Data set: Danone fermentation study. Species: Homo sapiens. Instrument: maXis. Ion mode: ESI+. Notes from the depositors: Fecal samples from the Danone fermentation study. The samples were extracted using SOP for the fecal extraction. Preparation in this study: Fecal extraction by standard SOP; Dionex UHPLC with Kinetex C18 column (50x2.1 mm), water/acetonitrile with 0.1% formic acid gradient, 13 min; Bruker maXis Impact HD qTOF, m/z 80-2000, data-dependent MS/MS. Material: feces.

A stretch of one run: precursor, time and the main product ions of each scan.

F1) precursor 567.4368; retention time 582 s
MZ | Abund %
--- | ---
90.9769 | 8
143.0828 | 6
157.1033 | 7
158.9652 | 30
200.9498 | 8
226.9503 | 77
251.2355 | 11
254.0864 | 5
282.2809 | 12
283.1649 | 45
283.3474 | 7
284.1742 | 6
310.3069 | 10
326.2617 | 9
328.3445 | 7
362.9252 | 20
363.9232 | 8
430.9094 | 30
431.9238 | 6
497.2237 | 5
564.3965 | 7
564.6403 | 6
564.7228 | 12
564.9543 | 10
565.0223 | 8
565.3594 | 9
565.3941 | 18
567.4354 | 100

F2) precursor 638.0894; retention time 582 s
MZ | Abund %
--- | ---
81.0322 | 18
87.0451 | 9
101.0951 | 8
158.9651 | 15
175.1379 | 9
215.1470 | 9
226.9514 | 35
233.1694 | 16
247.8303 | 23
267.1811 | 15
273.1898 | 8
337.1065 | 12
362.9281 | 9
379.2374 | 9
380.2486 | 8
430.9094 | 11
438.7922 | 10
447.2924 | 18
467.2964 | 9
467.8151 | 9
493.8528 | 10
496.3264 | 9
617.8942 | 12
619.4183 | 10
635.4460 | 10
635.4878 | 12
635.5138 | 11
638.0900 | 100

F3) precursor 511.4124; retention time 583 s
MZ | Abund %
--- | ---
89.0610 | 1
120.9867 | 1
161.1061 | 1
175.0340 | 1
184.8893 | 2
224.8210 | 1
226.9529 | 1
227.1418 | 8
228.1484 | 1
243.9428 | 2
255.2546 | 1
263.1648 | 1
289.1900 | 1
307.2614 | 1
377.9490 | 1
400.8945 | 1
425.2527 | 1
445.2310 | 1
470.3114 | 1
480.2216 | 1
491.8306 | 2
508.2487 | 1
508.5823 | 3
509.2549 | 2
509.3309 | 2
509.5132 | 1
509.7603 | 1
511.4120 | 100

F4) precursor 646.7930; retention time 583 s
MZ | Abund %
--- | ---
81.0324 | 58
87.0428 | 28
99.0783 | 29
117.0901 | 35
213.1112 | 26
247.8304 | 48
267.1796 | 58
286.8664 | 31
305.8710 | 28
329.1847 | 27
331.2291 | 28
337.1041 | 100
389.2515 | 43
447.2971 | 63
467.3052 | 36
496.3379 | 31
505.3324 | 27
561.3661 | 26
563.3728 | 43
621.4170 | 38
644.4337 | 31
644.4894 | 32
646.7869 | 38

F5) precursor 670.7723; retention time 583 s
MZ | Abund %
--- | ---
200.9528 | 4
226.9516 | 5
362.9225 | 5
365.1377 | 4
385.2328 | 15
386.2255 | 5
389.2317 | 4
640.4077 | 8
647.4428 | 5
647.7728 | 9
648.1097 | 99
648.3020 | 6
648.4415 | 100
648.7762 | 51
649.1133 | 32
649.4017 | 4
649.4531 | 6
649.7778 | 8
667.1075 | 9
667.4506 | 10

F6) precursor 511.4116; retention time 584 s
MZ | Abund %
--- | ---
101.0741 | 3
107.9662 | 5
158.9612 | 2
174.9334 | 3
175.0975 | 2
183.0675 | 2
185.1347 | 2
216.9240 | 2
227.1357 | 18
227.1965 | 2
228.1463 | 3
240.9617 | 2
254.2444 | 3
256.2715 | 2
284.3377 | 2
305.9865 | 2
306.8718 | 2
306.9624 | 2
308.9514 | 2
354.2979 | 2
369.2325 | 2
373.2656 | 2
503.3085 | 2
506.0838 | 2
508.5760 | 6
508.7310 | 2
509.3405 | 2
511.4124 | 100

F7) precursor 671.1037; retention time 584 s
MZ | Abund %
--- | ---
158.9680 | 7
365.1419 | 6
385.2324 | 11
386.2406 | 5
602.5002 | 6
647.4277 | 11
647.7931 | 5
648.1063 | 59
648.2634 | 4
648.4410 | 100
648.7764 | 53
649.1109 | 39
649.4428 | 19
667.7855 | 5
669.4290 | 27
669.5010 | 20

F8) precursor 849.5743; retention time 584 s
MZ | Abund %
--- | ---
101.0719 | 7
158.9670 | 8
226.9519 | 10
365.1443 | 14
565.4290 | 18
566.4244 | 6
677.5309 | 6
681.5449 | 7
783.8734 | 9
784.2312 | 8
805.5525 | 16
806.5617 | 7
814.5419 | 7
827.0699 | 10
827.5763 | 6
828.0753 | 7
845.3178 | 6
845.5805 | 14
845.6625 | 12
845.8945 | 6
846.0757 | 6
846.5473 | 6
846.5822 | 10
847.1011 | 15
847.3785 | 6
847.5884 | 17
847.6761 | 21
849.5703 | 100

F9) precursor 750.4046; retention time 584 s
MZ | Abund %
--- | ---
158.9622 | 4
226.9512 | 8
349.1935 | 4
363.2600 | 5
409.2350 | 4
437.3029 | 4
505.1824 | 9
588.4301 | 5
631.4321 | 6
693.3485 | 17
695.3424 | 14
700.5095 | 4
701.4882 | 7
703.5333 | 7
709.2167 | 6
709.3770 | 100
710.3818 | 48
711.3801 | 56
712.3827 | 24
725.4968 | 6
746.5981 | 8
747.4460 | 5
747.4911 | 8
747.5440 | 7
747.5946 | 15
748.5170 | 8
748.5777 | 12
748.6392 | 6

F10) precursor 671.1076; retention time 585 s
MZ | Abund %
--- | ---
385.2400 | 6
386.2306 | 4
389.2353 | 5
603.5253 | 6
648.1086 | 70
648.4431 | 100
648.7764 | 69
649.1104 | 32
649.4423 | 7
667.7958 | 5
668.1364 | 4
668.4431 | 5
668.5871 | 4
669.4259 | 24
669.5190 | 10

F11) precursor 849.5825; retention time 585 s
MZ | Abund %
--- | ---
158.9649 | 8
175.1391 | 5
216.9176 | 4
226.9504 | 8
255.1514 | 4
293.2051 | 4
354.2414 | 5
365.1378 | 4
481.3174 | 4
544.3660 | 4
557.7219 | 4
565.4205 | 6
571.3679 | 4
677.5091 | 7
797.5372 | 4
826.5668 | 7
827.0756 | 7
827.5677 | 11
837.7298 | 5
845.6035 | 7
845.6803 | 4
845.7361 | 4
847.0988 | 18
847.2430 | 8
847.5872 | 10
847.6315 | 11
847.6726 | 12
849.5717 | 100

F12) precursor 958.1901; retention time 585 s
MZ | Abund %
--- | ---
81.0320 | 18
117.0918 | 20
226.9539 | 19
447.2942 | 43
505.3486 | 18
563.3856 | 16
621.4187 | 29
622.4236 | 19
679.4708 | 30
680.4650 | 33
685.5098 | 22
737.5021 | 17
738.5038 | 19
795.5440 | 22
836.5795 | 16
908.6120 | 16
936.6402 | 45
937.1265 | 36
937.1663 | 23
937.6677 | 21
952.3978 | 14
953.7194 | 18
955.6917 | 23
958.1947 | 100

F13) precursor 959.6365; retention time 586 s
MZ | Abund %
--- | ---
87.0453 | 3
226.9536 | 6
447.3008 | 5
505.3347 | 7
563.3818 | 4
621.4191 | 3
679.4512 | 5
680.4567 | 3
737.5020 | 9
795.5433 | 7
822.5032 | 3
853.5900 | 4
907.5959 | 3
909.6019 | 3
912.6383 | 3
930.6236 | 3
931.1320 | 3
936.6528 | 4
937.1461 | 4
937.6371 | 7
938.1334 | 3
955.6998 | 4
956.7004 | 3
957.1697 | 5
957.4543 | 3
957.6659 | 10
959.6431 | 100

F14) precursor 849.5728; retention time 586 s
MZ | Abund %
--- | ---
216.9238 | 9
486.8364 | 5
539.3336 | 5
563.4027 | 10
565.4195 | 9
566.4271 | 8
679.5188 | 6
785.5724 | 7
797.5663 | 7
805.5404 | 10
806.5324 | 6
815.5685 | 5
826.5711 | 13
827.0751 | 18
828.5478 | 5
845.0738 | 17
845.4437 | 5
845.5772 | 8
845.6125 | 9
845.6693 | 12
846.0843 | 7
846.2336 | 8
846.6324 | 10
847.0963 | 7
847.1926 | 6
847.5991 | 31
847.6708 | 23
849.5782 | 100

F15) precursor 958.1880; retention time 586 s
MZ | Abund %
--- | ---
87.0448 | 18
117.0945 | 17
175.1349 | 15
215.1443 | 12
226.9513 | 22
371.2498 | 15
447.2950 | 25
505.3320 | 13
506.3382 | 24
563.3668 | 15
679.4676 | 14
685.5189 | 14
737.4975 | 34
738.5063 | 15
795.5299 | 18
796.5418 | 18
853.5814 | 22
936.6412 | 47
937.1442 | 19
937.6528 | 16
953.6239 | 13
955.6678 | 18
955.7081 | 17
956.6527 | 15
958.1875 | 100

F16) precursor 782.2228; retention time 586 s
MZ | Abund %
--- | ---
117.0930 | 32
305.8715 | 33
389.2534 | 36
409.2624 | 36
447.2930 | 44
467.3094 | 40
496.8354 | 47
554.3745 | 36
612.4147 | 29
621.4237 | 38
679.4547 | 40
778.5416 | 42
778.5992 | 33
779.5259 | 100
780.2125 | 27
780.5438 | 31
782.2244 | 47

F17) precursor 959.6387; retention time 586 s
MZ | Abund %
--- | ---
87.0436 | 3
157.0979 | 2
175.1276 | 2
226.9529 | 2
273.1761 | 2
389.2430 | 4
429.2758 | 2
447.2921 | 2
505.3284 | 3
563.3806 | 3
621.4193 | 2
679.4631 | 3
685.5165 | 2
737.4988 | 3
821.4966 | 2
911.6245 | 2
936.6422 | 4
937.1486 | 3
937.6335 | 3
938.1354 | 2
955.6826 | 3
955.7708 | 2
957.1617 | 9
957.3341 | 2
957.4705 | 3
957.6797 | 9
959.6423 | 100

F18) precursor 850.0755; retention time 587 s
MZ | Abund %
--- | ---
158.9624 | 4
226.9547 | 10
264.1675 | 4
338.1046 | 3
353.2202 | 4
565.3844 | 3
565.4206 | 12
566.4196 | 5
784.2108 | 3
797.5464 | 4
805.5379 | 7
806.0486 | 3
817.6896 | 4
826.5753 | 13
827.0233 | 3
827.0823 | 5
827.5593 | 3
845.6088 | 3
846.0845 | 3
846.2120 | 3
846.5777 | 5
846.6199 | 6
846.9047 | 7
847.1032 | 4
847.2264 | 4
847.6226 | 14
848.5537 | 4
850.0782 | 100

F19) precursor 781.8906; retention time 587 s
MZ | Abund %
--- | ---
447.2912 | 52
496.3235 | 36
503.3160 | 47
525.3514 | 43
554.3686 | 52
583.3961 | 58
612.4211 | 36
737.5032 | 95
764.1922 | 38
778.5232 | 37
779.5233 | 96
779.6105 | 62
781.8865 | 100

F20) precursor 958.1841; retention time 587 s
MZ | Abund %
--- | ---
87.0460 | 22
301.1863 | 21
389.2513 | 33
447.2867 | 24
505.3414 | 19
563.3794 | 19
621.4216 | 34
679.4533 | 26
685.5052 | 22
737.5012 | 25
795.5392 | 29
796.5494 | 22
821.5249 | 18
853.5815 | 21
907.6034 | 19
911.6180 | 18
913.6389 | 20
936.6352 | 70
937.1435 | 58
937.6325 | 46
938.1675 | 28
953.6792 | 17
954.6974 | 22
955.6613 | 25
955.7353 | 22
958.1848 | 100

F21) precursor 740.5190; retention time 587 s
MZ | Abund %
--- | ---
200.9485 | 10
226.9505 | 12
313.1771 | 7
344.1714 | 11
351.2363 | 8
397.2635 | 15
403.2443 | 7
419.2622 | 7
420.2676 | 10
460.2782 | 77
461.2853 | 21
480.8143 | 7
487.3096 | 10
605.4436 | 7
645.2669 | 7
649.1378 | 8
674.5535 | 7
691.4578 | 10
724.5391 | 7
736.4498 | 10
736.5059 | 7
737.4246 | 11
737.4677 | 13
737.5026 | 24
737.5876 | 21
738.4999 | 34
738.5821 | 15
740.5234 | 100

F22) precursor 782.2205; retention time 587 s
MZ | Abund %
--- | ---
99.0812 | 21
255.1537 | 14
467.3084 | 16
563.3829 | 13
734.8094 | 15
776.2143 | 15
778.5943 | 13
779.3250 | 17
779.5060 | 18
779.5878 | 30
780.4991 | 20
780.5581 | 17
780.6198 | 14
782.2237 | 100

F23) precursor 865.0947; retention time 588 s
MZ | Abund %
--- | ---
200.9500 | 6
217.1035 | 7
226.9517 | 14
302.2034 | 4
566.8843 | 5
581.4136 | 12
582.4152 | 9
647.7551 | 6
784.1994 | 6
784.5429 | 5
784.8823 | 5
795.5416 | 5
841.5729 | 13
841.9218 | 17
842.2650 | 22
842.5843 | 18
844.0854 | 6
860.5721 | 7
860.9185 | 33
861.2637 | 14
861.5920 | 15
861.6713 | 12
861.9417 | 7
862.1218 | 8
862.6251 | 13
863.5138 | 6
863.5754 | 14
865.0996 | 100

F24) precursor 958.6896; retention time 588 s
MZ | Abund %
--- | ---
387.2289 | 13
389.2534 | 15
447.2886 | 20
563.3732 | 23
621.4264 | 28
685.5063 | 18
686.5141 | 23
737.4955 | 22
738.5003 | 14
795.5515 | 23
821.4887 | 16
853.5837 | 21
911.6436 | 14
936.6481 | 62
937.1378 | 53
937.6393 | 47
954.6755 | 20
955.6904 | 27
955.7360 | 25
956.3842 | 17
956.6028 | 16
957.1040 | 15
957.1658 | 45
958.6860 | 100

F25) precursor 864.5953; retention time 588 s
MZ | Abund %
--- | ---
87.0467 | 6
226.9552 | 15
255.2275 | 7
557.3288 | 6
580.4097 | 6
581.4173 | 18
648.4557 | 7
783.5575 | 6
783.8828 | 6
826.7263 | 6
841.2351 | 8
841.5798 | 24
841.8156 | 9
841.9274 | 16
842.2385 | 13
842.5840 | 16
860.2528 | 13
860.5798 | 45
860.9297 | 44
861.2598 | 25
861.5048 | 6
861.5991 | 27
861.6541 | 17
861.9343 | 9
862.1169 | 8
862.6101 | 30
862.6917 | 14
864.5961 | 100

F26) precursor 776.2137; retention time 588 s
MZ | Abund %
--- | ---
99.0819 | 35
117.0912 | 100
175.1328 | 46
244.1746 | 30
247.8275 | 58
273.1866 | 36
305.8691 | 27
306.2076 | 26
325.2147 | 46
363.9156 | 39
371.2410 | 36
409.2704 | 27
438.2915 | 56
438.7930 | 48
447.2918 | 27
467.3121 | 29
496.3297 | 77
497.3298 | 54
525.3552 | 57
583.8931 | 34
612.4213 | 28
621.4179 | 26
737.4991 | 27
772.5998 | 47
773.5587 | 32
773.6068 | 32
774.5438 | 35
774.6172 | 28

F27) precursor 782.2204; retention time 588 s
MZ | Abund %
--- | ---
117.0907 | 37
213.1089 | 39
344.8982 | 41
409.2704 | 38
429.2890 | 33
438.2899 | 57
525.3436 | 34
563.3810 | 33
612.4130 | 72
679.4594 | 52
737.5084 | 37
763.0091 | 49
778.5577 | 34
778.6094 | 44
779.5178 | 93
779.6339 | 43
780.5178 | 65
782.2197 | 100

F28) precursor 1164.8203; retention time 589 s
MZ | Abund %
--- | ---
157.1193 | 3
184.9706 | 2
226.9470 | 7
328.2381 | 3
350.8023 | 3
352.8398 | 2
505.3350 | 4
621.4395 | 4
737.5060 | 4
770.8566 | 2
792.5875 | 2
821.5051 | 3
822.4961 | 2
854.5998 | 2
879.7039 | 2
960.6618 | 3
961.6816 | 2
1025.1495 | 2
1140.7025 | 2
1156.9688 | 2
1158.9791 | 3
1160.8016 | 3
1161.8322 | 6
1162.3096 | 6
1162.7850 | 9
1163.2485 | 6
1163.3022 | 8
1164.8165 | 100

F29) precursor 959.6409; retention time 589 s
MZ | Abund %
--- | ---
87.0446 | 2
226.9501 | 2
233.1736 | 2
563.3896 | 2
564.3900 | 1
621.4211 | 2
679.4647 | 1
735.4712 | 1
737.4947 | 2
795.5435 | 2
853.5864 | 2
907.6071 | 2
908.1201 | 1
914.1345 | 2
936.6383 | 8
937.1315 | 9
937.6380 | 4
938.1542 | 1
955.6355 | 1
955.6906 | 1
957.1639 | 6
957.4924 | 3
957.6627 | 12
957.7750 | 2
959.6407 | 100

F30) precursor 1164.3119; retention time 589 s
MZ | Abund %
--- | ---
158.9624 | 2
226.9559 | 2
350.8624 | 1
362.9261 | 2
371.2425 | 1
417.3305 | 1
418.8644 | 2
526.8605 | 1
539.2698 | 1
616.4385 | 1
685.5167 | 1
685.6141 | 2
737.4995 | 1
821.5043 | 1
892.7248 | 1
893.4703 | 1
911.6431 | 3
961.1655 | 1
1005.9467 | 1
1027.7271 | 1
1134.7987 | 2
1136.2596 | 1
1140.7888 | 2
1161.3237 | 1
1161.8250 | 3
1162.0481 | 1
1162.3352 | 1
1164.3124 | 100

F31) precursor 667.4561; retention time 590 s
MZ | Abund %
--- | ---
81.0312 | 8
117.0881 | 9
158.9661 | 6
226.9498 | 28
247.8201 | 6
362.9222 | 15
365.1388 | 13
385.2346 | 8
387.2132 | 6
387.2421 | 6
421.2418 | 6
473.7342 | 7
595.4897 | 6
621.1064 | 5
647.4382 | 5
647.7775 | 6
648.1069 | 27
648.4373 | 37
648.7802 | 18
652.1086 | 5
664.4650 | 7
665.3679 | 9
665.4660 | 9
665.5187 | 18
665.5695 | 16
667.4504 | 100

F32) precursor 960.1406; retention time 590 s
MZ | Abund %
--- | ---
87.0438 | 3
226.9503 | 1
563.3822 | 1
621.4131 | 1
622.4407 | 1
679.4660 | 1
685.5180 | 1
737.5070 | 1
783.5455 | 1
784.2196 | 1
795.5330 | 1
853.5840 | 1
908.6154 | 2
912.6121 | 1
936.6427 | 5
937.1415 | 6
937.6293 | 3
938.1458 | 2
956.6069 | 1
956.6706 | 1
956.7370 | 1
957.1603 | 7
957.4656 | 2
957.6641 | 8
957.9938 | 2
958.1819 | 10
958.3344 | 1
960.1422 | 100

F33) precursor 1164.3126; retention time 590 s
MZ | Abund %
--- | ---
226.9515 | 7
331.2574 | 2
371.2527 | 2
436.2906 | 2
505.3347 | 1
655.3240 | 2
685.5164 | 1
685.8304 | 2
701.4800 | 2
760.7240 | 2
784.1163 | 1
794.5515 | 2
853.5825 | 3
994.9410 | 2
1026.8080 | 1
1058.6239 | 2
1084.7612 | 4
1096.3972 | 2
1099.2800 | 1
1136.3882 | 2
1150.3884 | 2
1159.6516 | 2
1161.4792 | 3
1161.8470 | 2
1162.3468 | 3
1162.4431 | 2
1162.7911 | 6
1164.3102 | 100

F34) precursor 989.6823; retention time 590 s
MZ | Abund %
--- | ---
99.0852 | 4
117.0909 | 5
226.9545 | 10
243.9377 | 4
272.1596 | 4
385.2287 | 4
515.3772 | 5
760.8482 | 4
823.4912 | 4
838.6035 | 4
901.5982 | 6
936.6475 | 4
937.1278 | 5
959.6389 | 15
960.1328 | 12
960.6661 | 14
961.1588 | 20
961.6715 | 6
985.6970 | 5
986.1721 | 4
986.6714 | 4
986.7241 | 4
987.1186 | 4
987.2034 | 4
987.6027 | 4
987.6619 | 4
987.7330 | 6
989.6872 | 100

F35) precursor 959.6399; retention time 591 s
MZ | Abund %
--- | ---
87.0442 | 3
157.1094 | 1
226.9495 | 3
331.2353 | 1
487.3307 | 1
505.3345 | 2
563.3733 | 2
621.4060 | 1
686.5238 | 1
738.5032 | 1
783.8757 | 2
879.5671 | 1
907.6264 | 3
936.6339 | 7
937.1469 | 8
937.6407 | 5
938.1496 | 3
955.6185 | 2
955.6732 | 3
955.7775 | 1
956.6746 | 2
957.1683 | 5
957.6688 | 8
957.8708 | 1
958.0110 | 2
959.6409 | 100

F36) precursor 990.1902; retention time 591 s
MZ | Abund %
--- | ---
158.9662 | 7
226.9530 | 13
256.9590 | 4
362.9253 | 3
386.2172 | 3
400.2499 | 3
430.9155 | 4
459.3736 | 2
500.3692 | 3
523.0501 | 3
755.6029 | 3
784.7396 | 3
841.5335 | 3
901.6008 | 3
910.1649 | 3
942.6913 | 3
959.6398 | 15
960.1615 | 9
960.6729 | 24
961.0206 | 4
961.1697 | 15
961.6583 | 14
962.1672 | 5
966.1561 | 4
986.7678 | 3
987.7063 | 7
988.6789 | 39
990.1891 | 100

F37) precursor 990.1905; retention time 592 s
MZ | Abund %
--- | ---
162.1198 | 2
177.0130 | 3
226.9486 | 6
294.9412 | 2
329.1978 | 3
370.8779 | 2
505.3352 | 2
778.5873 | 2
853.6038 | 3
853.6522 | 2
926.6520 | 2
959.6467 | 10
960.1377 | 8
960.6588 | 8
961.1607 | 15
961.6678 | 4
961.8044 | 2
962.1462 | 3
968.6622 | 2
968.7372 | 2
986.2191 | 3
986.6951 | 3
987.1921 | 6
987.4195 | 2
987.6016 | 2
987.7218 | 7
988.6765 | 38
990.1873 | 100

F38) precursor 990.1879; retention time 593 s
MZ | Abund %
--- | ---
226.9483 | 7
362.9219 | 2
621.4152 | 2
737.4955 | 2
864.7060 | 3
959.5240 | 3
959.6507 | 7
960.1321 | 6
960.6666 | 6
961.1552 | 4
961.6324 | 2
961.6846 | 3
985.7142 | 2
986.1674 | 2
986.4166 | 2
986.7161 | 4
987.2096 | 4
987.6926 | 3
987.7259 | 4
988.2258 | 5
988.6806 | 46
990.1931 | 100

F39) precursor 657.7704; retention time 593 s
MZ | Abund %
--- | ---
81.0310 | 5
158.9645 | 5
166.1045 | 4
186.1250 | 6
216.9257 | 5
229.1441 | 6
238.0366 | 4
244.1693 | 7
248.1670 | 10
267.1779 | 5
273.1896 | 6
342.7395 | 5
345.2014 | 6
397.2627 | 5
438.2892 | 11
466.3123 | 5
467.2969 | 6
495.3156 | 5
553.3526 | 4
642.1054 | 6
654.1655 | 4
654.4229 | 5
654.5401 | 5
654.8161 | 5
655.4221 | 5
657.7738 | 100

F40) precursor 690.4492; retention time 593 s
MZ | Abund %
--- | ---
216.9203 | 11
226.9493 | 26
346.1900 | 7
403.2455 | 45
404.2481 | 17
505.3584 | 10
561.5062 | 7
601.3481 | 7
647.4500 | 12
648.1087 | 13
649.1178 | 11
655.5906 | 8
666.7775 | 21
667.1183 | 8
667.4636 | 63
667.6247 | 7
667.7905 | 100
668.1205 | 56
668.7768 | 13
669.9006 | 7
686.4551 | 8
686.7958 | 18
687.1328 | 11
687.4233 | 7
687.5195 | 42
688.4329 | 13
688.5076 | 17
690.4487 | 11

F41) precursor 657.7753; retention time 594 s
MZ | Abund %
--- | ---
90.9787 | 6
101.0985 | 6
115.0787 | 5
117.0854 | 5
126.1001 | 6
158.9626 | 6
216.9174 | 7
218.9221 | 5
228.1483 | 5
236.9326 | 5
252.8720 | 5
267.1782 | 11
302.2079 | 7
315.2047 | 5
325.2107 | 5
338.1160 | 6
343.1899 | 5
373.2382 | 5
389.2537 | 7
438.2899 | 5
447.2885 | 9
476.2753 | 5
587.5065 | 7
645.7302 | 6
654.9355 | 8
655.4983 | 14
656.1370 | 8
657.7764 | 100

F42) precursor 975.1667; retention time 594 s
MZ | Abund %
--- | ---
117.0909 | 11
185.1194 | 7
226.9503 | 19
233.1712 | 6
252.8799 | 6
294.9420 | 5
362.9281 | 7
365.1367 | 5
422.8831 | 6
430.9248 | 5
498.9025 | 7
563.3741 | 6
566.9042 | 7
693.4315 | 6
737.5160 | 6
838.6442 | 20
839.6401 | 6
907.5283 | 5
912.6436 | 6
951.6685 | 7
952.6975 | 12
971.6782 | 13
971.7629 | 5
972.6932 | 8
973.1342 | 5
973.2070 | 6
973.6555 | 14
975.1663 | 100

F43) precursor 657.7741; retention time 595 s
MZ | Abund %
--- | ---
117.0903 | 9
157.0807 | 5
158.9655 | 9
164.9254 | 5
175.1302 | 7
216.9221 | 7
226.9473 | 6
247.8226 | 6
249.9362 | 5
273.1947 | 10
351.2288 | 12
361.2355 | 7
429.7813 | 5
447.2875 | 9
554.3614 | 7
586.5104 | 7
589.2940 | 6
590.4095 | 8
591.4695 | 6
612.4175 | 6
621.4152 | 6
632.9576 | 5
642.4048 | 6
655.4306 | 12
655.4854 | 11
655.5461 | 5
655.5980 | 7
657.7715 | 100

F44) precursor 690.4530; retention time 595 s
MZ | Abund %
--- | ---
160.8045 | 5
216.9250 | 13
226.9500 | 17
337.0503 | 6
347.2216 | 5
352.8978 | 7
403.2441 | 19
404.2552 | 6
420.8907 | 5
585.4009 | 5
647.3730 | 7
648.1171 | 5
666.7738 | 21
667.1218 | 20
667.4598 | 100
667.7916 | 93
668.1257 | 62
668.1941 | 5
668.4645 | 43
668.7964 | 29
669.4589 | 6
686.7996 | 7
687.0939 | 10
687.4342 | 17
687.5182 | 21
688.3605 | 6
688.4355 | 6
688.4907 | 14

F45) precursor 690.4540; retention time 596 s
MZ | Abund %
--- | ---
216.9190 | 5
226.9546 | 10
403.2481 | 21
589.1729 | 5
623.5142 | 7
624.5075 | 5
666.7954 | 8
667.1069 | 19
667.4541 | 100
667.7920 | 81
668.1299 | 55
668.4583 | 24
668.7967 | 9
669.1273 | 6
686.4370 | 6
686.7750 | 5
687.4422 | 9
687.5212 | 24
688.5268 | 14
690.4643 | 7

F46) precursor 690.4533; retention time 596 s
MZ | Abund %
--- | ---
90.9764 | 5
226.9534 | 11
403.2498 | 6
404.2448 | 4
621.1418 | 6
623.5000 | 4
624.5085 | 6
666.7687 | 14
667.1104 | 8
667.4574 | 98
667.7107 | 10
667.7957 | 100
668.1268 | 71
668.3467 | 5
668.4649 | 29
668.7845 | 17
669.0728 | 5
687.1420 | 6
687.4491 | 6
687.5269 | 21
687.8088 | 9
688.5112 | 10

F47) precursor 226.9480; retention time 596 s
MZ | Abund %
--- | ---
90.9462 | 5
90.9767 | 100
158.9625 | 40

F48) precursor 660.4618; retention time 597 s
MZ | Abund %
--- | ---
90.9764 | 11
99.0795 | 15
117.0912 | 19
175.1337 | 10
186.1225 | 12
216.9253 | 14
247.8327 | 21
313.1977 | 8
351.2258 | 8
389.2464 | 17
409.7710 | 10
438.2959 | 11
438.7950 | 11
467.3064 | 10
496.3270 | 10
503.3051 | 8
554.3840 | 8
574.3863 | 10
632.4117 | 9
642.4316 | 9
657.3859 | 9
657.4424 | 100
657.5056 | 24
657.7761 | 99
658.1137 | 46
658.4452 | 24
658.5203 | 8
658.7822 | 20

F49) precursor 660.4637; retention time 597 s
MZ | Abund %
--- | ---
81.0309 | 13
87.0431 | 12
99.0818 | 10
117.0909 | 37
175.1356 | 17
186.1247 | 19
215.1500 | 12
226.9515 | 16
228.8152 | 10
233.1739 | 19
247.8321 | 14
248.1659 | 16
267.1837 | 22
273.1853 | 19
305.8727 | 15
306.2069 | 13
313.2003 | 14
409.2733 | 19
409.7758 | 11
438.2881 | 21
447.2958 | 11
496.8273 | 11
525.3344 | 10
657.4426 | 98
657.7735 | 100
658.1093 | 49
658.4516 | 19
658.7742 | 11

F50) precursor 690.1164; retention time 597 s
MZ | Abund %
--- | ---
216.9191 | 8
226.9529 | 10
352.8972 | 4
403.2399 | 10
550.0014 | 4
623.5165 | 4
666.7743 | 22
667.1129 | 7
667.4557 | 89
667.7933 | 100
668.1227 | 80
668.4598 | 41
668.7916 | 18
686.4506 | 14
686.5140 | 8
686.7985 | 5
687.1473 | 8
687.3826 | 4
687.5140 | 21
688.5038 | 8
688.5833 | 5

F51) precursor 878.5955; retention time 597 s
MZ | Abund %
--- | ---
158.9618 | 5
200.9494 | 5
216.9243 | 4
217.1062 | 8
226.9501 | 6
331.6844 | 5
595.3883 | 4
597.3412 | 4
608.5145 | 5
783.8694 | 6
784.5184 | 4
807.6246 | 5
843.5660 | 7
844.0842 | 8
845.0860 | 5
849.9374 | 5
855.5795 | 9
856.5931 | 4
858.6149 | 5
860.8929 | 5
874.1099 | 5
874.5918 | 7
875.6438 | 9
875.6954 | 4
875.9315 | 4
876.6188 | 12
876.6848 | 13
878.6015 | 100
